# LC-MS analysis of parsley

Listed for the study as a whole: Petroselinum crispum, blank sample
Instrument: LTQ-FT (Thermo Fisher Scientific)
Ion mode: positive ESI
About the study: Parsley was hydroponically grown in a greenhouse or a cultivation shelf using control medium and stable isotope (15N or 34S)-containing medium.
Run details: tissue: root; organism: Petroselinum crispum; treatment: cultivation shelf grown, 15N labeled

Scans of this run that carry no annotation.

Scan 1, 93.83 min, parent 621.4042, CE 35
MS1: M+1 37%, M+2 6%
tall:
603.4982 427.2397
medium:
602.6617 585.4591 411.3438
short:
611.6688 589.3995 563.7182 561.5001 547.5965 525.5308 501.5716

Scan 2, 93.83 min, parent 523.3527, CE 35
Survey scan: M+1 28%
tall:
506.5686 505.4620 185.0210
short:
186.1430

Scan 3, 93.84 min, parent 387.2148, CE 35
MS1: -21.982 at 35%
tall:
327.3574
medium:
369.3000 368.3522
short:
359.4337 341.2295 328.3810 284.2223 267.2438 255.1899

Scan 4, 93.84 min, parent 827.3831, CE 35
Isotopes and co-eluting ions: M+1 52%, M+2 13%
tall:
696.4175 272.1379 271.0908
medium:
811.5827 810.4542 697.4018 695.3222 678.4272
short:
677.3876 570.4257 487.2359 380.2085 314.2968 273.1893

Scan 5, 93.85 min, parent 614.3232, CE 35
tall:
596.4814 595.5529 567.4893 553.6546 509.8386
medium:
597.2385 586.5052 583.1675 581.5941 577.2073 571.1357 569.6094 559.4918 557.5368 555.3858 554.3145 547.5754 536.4710 497.4929 478.3842 464.9085 459.3846 415.2958 409.3052 337.3951 278.6999 227.2552 221.0791

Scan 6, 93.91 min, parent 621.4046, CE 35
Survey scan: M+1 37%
tall:
603.4711 602.5915 585.4857 427.3115 411.3517
medium:
567.6708 561.4881 559.3996 533.5338 525.6345
short:
589.6377 584.5312 577.5079 563.5331 557.1019 521.6091 507.3349 501.2236 497.3337 486.9666 449.2598 413.3895 377.3530 375.3654 363.4449 349.2269 309.2391 194.9959

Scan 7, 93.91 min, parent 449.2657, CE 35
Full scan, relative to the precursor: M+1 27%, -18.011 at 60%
tall:
431.2436 430.4664 381.1690 337.2661
medium:
417.1673 402.9619 391.4004 389.3995 384.9106 373.2434 305.2335 245.2249
short:
432.0923 428.7063 412.2328 398.4111 375.2513 363.0854 361.2161 351.2145 347.3106 335.2487 331.3635 328.8550 319.3351 309.1504 291.0338 263.1579

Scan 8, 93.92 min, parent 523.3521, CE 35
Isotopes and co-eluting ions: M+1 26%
tall:
506.4606 505.4822 185.0482
short:
507.3277 186.0687

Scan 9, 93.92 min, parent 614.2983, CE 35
tall:
596.4631 595.4910 569.4952 568.7022 567.4985 564.5961 539.3569 449.4651 323.2958 267.2354
medium:
597.3544 591.0626 582.6757 554.5579 553.4965 550.7108 546.7390 533.2547 529.3413 525.7902 499.3487 441.2932 439.3236 399.4245 395.1467 371.3732 351.1855 293.0138

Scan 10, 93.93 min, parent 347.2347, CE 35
tall:
315.3092 287.2826
medium:
329.3347 319.2040 194.9949
short:
328.2860 163.0363 155.0642

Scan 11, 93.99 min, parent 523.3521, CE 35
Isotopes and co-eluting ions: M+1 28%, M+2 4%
tall:
505.4812 185.0427
medium:
504.5816

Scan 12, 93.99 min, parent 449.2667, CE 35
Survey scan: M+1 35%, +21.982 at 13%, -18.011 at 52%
tall:
431.2595 430.4900 337.3734
medium:
421.4053 413.3799 391.0547 389.3424 387.3222 381.3176 349.2119 347.0624 333.1995 311.2671 267.0428
short:
439.6579 420.3584 417.0955 405.2992 404.3281 403.3378 377.3319 361.2603 345.2508 321.2936 299.2938 277.1654 263.1858 261.1211

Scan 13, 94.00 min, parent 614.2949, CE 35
tall:
596.5455 595.3618 584.9354 567.9086 555.5986 553.6158 221.2031
medium:
597.5942 582.4624 581.1465 578.5838 569.6519 568.8500 554.5060 547.3458 537.2460 528.4479 525.1915 519.3615 505.4673 483.3571 473.5560 469.2652 445.2471 441.4354 369.3908 337.4095 237.1476

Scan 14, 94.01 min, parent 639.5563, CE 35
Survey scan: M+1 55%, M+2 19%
tall:
621.5654 620.7206 611.5099 406.7829 389.4565 387.3279
medium:
607.6122 603.5396 581.5657 579.4069 565.4128 523.4479 513.5225 497.3857 467.4226 449.3412 411.1634 409.0057 407.4827 405.4898 391.3956 388.7898 371.3882 369.3325 311.2575 249.1808 233.0567 205.0473

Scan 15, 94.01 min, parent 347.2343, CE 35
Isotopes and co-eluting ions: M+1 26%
tall:
315.2738 287.1931
medium:
329.2949 319.3715 195.1335
short:
328.3046 163.1066 155.0438

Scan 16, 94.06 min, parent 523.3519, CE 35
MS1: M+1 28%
tall:
505.4299 185.0763

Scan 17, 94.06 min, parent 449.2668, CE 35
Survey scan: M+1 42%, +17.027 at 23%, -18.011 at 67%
tall:
431.2798 337.3016
medium:
440.3160 432.5019 421.4106 413.4104 403.4209 391.3921 381.3027 361.3314 349.2773 329.3025 295.2544 169.0026
short:
417.2971 387.2374 376.6519 375.4046 373.4561 364.9124 335.3300 333.3050 331.1935 317.2055 263.1507 245.1568 235.1148 149.0440

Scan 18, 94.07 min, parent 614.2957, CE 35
tall:
596.5940 595.5094 568.8257 567.6753 553.4937 483.4414
medium:
597.5606 583.4949 582.7363 578.0083 570.1303 565.4584 563.6005 558.5276 555.4678 554.7936 545.5512 539.4218 481.2994 469.4918 453.4131 440.6632 438.5392 387.3356 379.4619 363.2435 251.1078 237.2608

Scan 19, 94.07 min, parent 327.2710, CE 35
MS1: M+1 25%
tall:
310.2739 309.2401 268.2483
medium:
291.2454 282.2480 281.1594 249.1764 227.0381 213.1040 155.0053 143.1313 128.8817
short:
300.2740 299.2532 292.3156 250.2812 228.0482 214.0934 199.0888 183.1129 169.0609 145.1107 140.9407 131.1251 111.0515 108.9462 97.0573 95.0151

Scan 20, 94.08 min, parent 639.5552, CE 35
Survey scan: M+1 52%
tall:
621.4484 611.5222 407.0045 389.3353
medium:
622.2785 620.3299 603.3467 581.2830 579.5245 567.3616 565.5712 547.6138 509.3812 507.2444 497.3660 453.3405 430.3563 427.7704 387.2034 371.4235 369.2305 310.7499 219.2371
short:
593.4888 557.6464 544.7542 457.3479 289.2986

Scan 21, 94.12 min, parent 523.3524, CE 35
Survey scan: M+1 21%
tall:
505.4183 185.0437

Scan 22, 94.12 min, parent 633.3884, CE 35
tall:
615.5197 614.8813 491.4164
medium:
573.6978 572.6775
short:
604.7050 601.5344 597.6370 596.8062 591.5718 590.5276 587.4438 583.5162 571.6462 569.4019 559.3705 513.6702 505.4020 503.3599 490.2491 489.2687 449.3832 446.3495 445.4423 405.4845 355.1343 304.1107

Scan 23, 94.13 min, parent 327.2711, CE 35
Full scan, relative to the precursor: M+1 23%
tall:
310.3425 309.2461
medium:
291.2632 282.3491 249.2928 227.1182 213.1681 143.0113 129.0051
short:
300.3162 299.2758 292.2973 286.2758 281.2043 228.2055 214.0862 199.1247 183.1377 169.0055 157.0496 155.0861 146.8999 137.1021 131.0428 111.0424 109.0105 97.0577 95.0933

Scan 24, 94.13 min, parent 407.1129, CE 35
tall:
389.4034 388.3492 379.2019 245.1792 229.1148 217.0735 163.0723
medium:
375.3048 374.2766 362.9430 361.3102 351.1734 349.3051 347.2732 329.3538 301.3728 243.1809 239.1267 223.1227 215.0932 191.0289 173.0151 159.0459 130.9533
short:
370.7654 346.2352 203.2247 202.0297

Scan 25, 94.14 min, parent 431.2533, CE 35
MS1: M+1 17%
tall:
413.3876 412.4908 395.4687 375.1526 245.2293 239.0657 169.0739
medium:
406.9124 399.3826 397.2025 390.4294 389.2190 386.3248 385.1800 371.3296 357.3091 343.1923 321.2054 319.1387 311.2394 301.2998 299.1172 269.2331 244.1478 209.0988 187.1230 181.0082 165.0978

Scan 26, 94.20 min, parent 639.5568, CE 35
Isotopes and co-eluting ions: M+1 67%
tall:
621.4326 389.4717
medium:
622.3363 611.6561 603.4345 580.9095 579.4095 565.5607 551.6182 541.7617 513.5001 509.4587 505.2028 471.4948 428.2057 407.2606 397.1548 388.8549 387.4738 371.2660 369.3555
short:
594.8010 567.5576 537.3798 497.5062 487.4114 451.7170 337.2098

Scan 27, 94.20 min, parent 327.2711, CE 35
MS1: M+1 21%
tall:
310.2849 309.2791
medium:
281.1831 268.2202 250.3071 249.2355 227.1954 213.0829 129.0260
short:
299.3510 292.3305 291.2750 286.2635 267.3237 228.2348 214.1130 199.1375 197.1242 183.0359 169.0591 157.0615 155.0862 143.0895 123.0983 111.1076 109.0717 97.0172

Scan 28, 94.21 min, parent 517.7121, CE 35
tall:
500.3585 499.4256
medium:
489.5534 473.4623 472.5552 471.3751 463.8045 459.4109 457.4662 443.2736 433.2896 430.2086 401.4644 387.3755 385.2766 384.3213 383.2986 369.0860 355.2188 329.2782 325.1889 321.3370 283.3162 270.9815 255.2638 243.0189 237.2310 184.8961

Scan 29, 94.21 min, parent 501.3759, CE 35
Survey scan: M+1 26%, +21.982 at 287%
tall:
483.4053 427.4277 409.4622 353.2964
short:
465.5229 441.4465 371.2560

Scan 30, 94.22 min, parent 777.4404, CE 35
tall:
759.5826 758.5853 733.7298 715.5041 631.5661 599.5114 565.6005 563.5947 525.5017
medium:
741.6779 732.9706 731.5212 717.4821 704.3641 697.6587 649.6263 629.4341 613.5456 611.5345 605.5460 598.6386 581.6759 580.9629 564.5710 555.5208 537.2336 524.8640 493.5542

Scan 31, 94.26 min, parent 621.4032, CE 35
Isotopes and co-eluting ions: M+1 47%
tall:
603.6766 603.0341 427.2844 411.3544
medium:
585.4185 561.6050
short:
604.8478 589.3528 588.6025 575.7167 567.5959 563.6261 562.5757 560.6844 559.6976 557.5375 533.4933 522.1838 497.6558 477.3378 474.3134 463.4796 421.2198 413.4704 405.2316 401.4902 383.4500 381.3513

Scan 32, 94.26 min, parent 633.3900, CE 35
tall:
615.5165 491.5219
medium:
614.5886
short:
596.8948 591.5840 590.6872 587.4470 573.5403 572.7598 531.8688 490.3009

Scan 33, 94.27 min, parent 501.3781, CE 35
tall:
483.4230 427.4613 409.4268
medium:
370.7021 353.2964
short:
371.3791

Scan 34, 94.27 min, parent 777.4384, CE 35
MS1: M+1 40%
tall:
759.6202 758.7540 733.6683 715.6069 649.4545 631.5721 599.3847 581.3460 565.6098 525.4437
medium:
749.8224 745.7065 743.3612 732.7073 731.5495 705.5917 704.3573 679.5793 629.6638 605.4929 601.5938 577.5607 563.5429 555.5986 545.4593 537.5291
short:
630.9048 452.8667

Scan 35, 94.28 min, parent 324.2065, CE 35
tall:
268.1790
short:
306.3228 212.1046

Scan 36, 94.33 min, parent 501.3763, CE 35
tall:
483.4449 427.4658 409.4731
medium:
371.1050 353.3397 335.3640

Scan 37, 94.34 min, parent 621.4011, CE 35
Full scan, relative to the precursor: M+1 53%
tall:
603.4775 602.6278 427.3959
medium:
585.4944 561.5925 426.2935 411.3046
short:
604.2353 593.5347 589.6082 577.4421 575.6381 560.6685 559.5309 549.6292 546.8585 519.6022 513.6266 491.3265 473.4424 463.4348 333.3505 271.0931

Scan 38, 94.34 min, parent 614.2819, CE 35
tall:
597.4678 596.6284 595.4987 568.4144 567.6147 554.7115 553.4564
medium:
585.5500 582.6177 578.3251 569.4417 555.4813 545.2231 541.4052 539.4142 535.4187 525.6013 513.4725 499.1992 497.4191 427.2953 423.4926 417.2194 409.3491 393.1571 365.4103 323.2371 311.1613

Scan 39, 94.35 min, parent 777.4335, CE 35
tall:
759.5720 733.5629 715.6686 704.2783 649.3733 631.6780 599.4075 598.4919 581.3379 565.6248 563.4791 537.3831 525.4466
medium:
758.7489 749.6417 705.6526 697.6384 689.6196 675.4124 663.6892 629.5530 619.6116 613.6490 603.4328 601.6829 577.5504 555.4566 493.5546

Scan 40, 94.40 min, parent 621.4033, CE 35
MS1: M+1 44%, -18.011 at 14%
tall:
603.4956 602.5872 427.3111
medium:
589.5283 585.5760 561.5170 411.2980
short:
577.7587 574.8459 563.3670 547.3362 533.4880 525.4007 521.6072 519.6693 517.5600 501.5330 490.9089 453.2363 435.5070 426.2081 363.2412 359.2604 322.2387

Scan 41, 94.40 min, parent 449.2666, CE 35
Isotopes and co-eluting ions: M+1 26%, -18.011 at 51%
tall:
431.3518 430.7002 391.4651 389.4035 337.2877
medium:
413.2823 405.4627 403.3887 392.9698 390.3876 388.3698 387.4436 375.1760 263.0407 249.0602 169.0090
short:
432.6645 377.1730 365.1687 349.1983 318.3835 307.0823 297.1288 291.2102 277.0982 253.2993 240.9706 225.1482

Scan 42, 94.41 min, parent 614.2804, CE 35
tall:
597.3762 596.4883 595.4984 569.4819 568.5562 567.7498 553.5900 539.3926
medium:
586.5147 583.2602 570.4976 565.3055 559.3953 555.4565 551.8900 550.5607 549.5945 541.5186 511.3699 487.4501 466.3742 465.3370 425.1944 413.3005 379.4584 341.0009 325.2289 222.7672

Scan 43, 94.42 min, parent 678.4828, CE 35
tall:
661.5735 660.8586 659.9461
medium:
642.7206 617.4588 535.1744 335.1472 291.3249
short:
643.5862 633.6166 621.6595 620.2571 618.5713 603.4534 573.3737 520.1140 506.3702 473.1249 441.3564 423.0876 397.3004 353.2719 352.3552 318.3549 315.3276 309.2958 243.1727 235.1459

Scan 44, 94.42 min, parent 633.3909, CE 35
tall:
615.6111 614.7663 491.4822
medium:
575.4396 573.6730 559.6033
short:
616.4136 605.5163 604.8130 601.3948 597.1520 587.5406 572.6821 545.6741 541.8826 531.4619 518.0240 507.2682 503.5798 492.5691 449.4166 417.4064

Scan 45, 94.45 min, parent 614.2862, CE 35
tall:
597.4846 596.4403 595.5338 578.5141 577.5618 569.0504 567.9011 555.1739 369.3371
medium:
585.8077 585.1934 583.4908 570.3881 546.4510 541.4660 523.6429 510.3538 509.5072 503.5709 501.4802 457.2752 395.3694 374.9564 365.4517 353.3432 337.3049 309.3353 235.8006

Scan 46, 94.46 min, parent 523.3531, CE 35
tall:
505.4901 185.1112
medium:
504.7320
short:
487.2112 465.4773 463.3444 449.4038 323.2449

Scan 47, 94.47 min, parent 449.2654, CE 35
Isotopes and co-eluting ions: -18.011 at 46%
tall:
431.3100 430.5093 391.3461 337.3018
medium:
413.3528 405.3761 404.2140 403.3200 389.3623 387.2806 375.3617 361.3523 347.3860 336.4148 295.1685 262.7834 169.0356
short:
433.9213 432.3701 421.3116 417.2844 402.4108 399.0874 349.1545 333.9734 330.3233 277.1999 267.2440

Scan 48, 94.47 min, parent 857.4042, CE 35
tall:
839.5262 825.5230 824.5512 807.3859
medium:
840.6136 838.6523 829.4727 821.0026 811.9820 810.7878 803.7504 799.2645 782.6260 771.0882 727.3715 703.3691 695.9451 683.5306 682.5214 654.5213 615.5323 597.4184 555.7363 545.2944 481.1854 381.3871 371.1767 366.9334

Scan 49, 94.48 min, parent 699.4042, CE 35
tall:
681.4970 680.5045 655.4479 652.8093 641.8094 613.3597 611.4044 586.2810 569.4822 551.6561 393.0170
medium:
663.6113 662.4697 653.9561 639.1517 635.3990 624.6141 601.5848 582.3369 568.0424 567.1174 553.6653 511.6970 451.3137 433.2189 371.1458 362.8741 237.1445

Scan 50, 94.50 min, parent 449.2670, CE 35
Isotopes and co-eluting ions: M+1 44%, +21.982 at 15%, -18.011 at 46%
tall:
431.3121 430.5183
medium:
432.3805 421.2919 417.4148 413.3211 403.3991 391.4126 389.4046 375.3485 361.1845
short:
422.4076 405.3972 364.3016 336.7101 333.3240 318.9147 317.3297 311.2751 297.2735 291.3091 278.7045 277.2706 253.1373 249.1303 246.9896 195.0098 168.9917

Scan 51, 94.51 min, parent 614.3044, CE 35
tall:
596.5024 595.4924 582.4346 581.4250 577.4826 525.3831
medium:
597.5101 585.2859 579.2204 568.0508 555.2068 553.3270 551.3360 540.3753 539.2844 527.4299 515.4915 483.2905 467.4171 459.2849 450.6568 441.1535 436.2346 413.4193 381.4078 311.3180 309.1147 293.2925
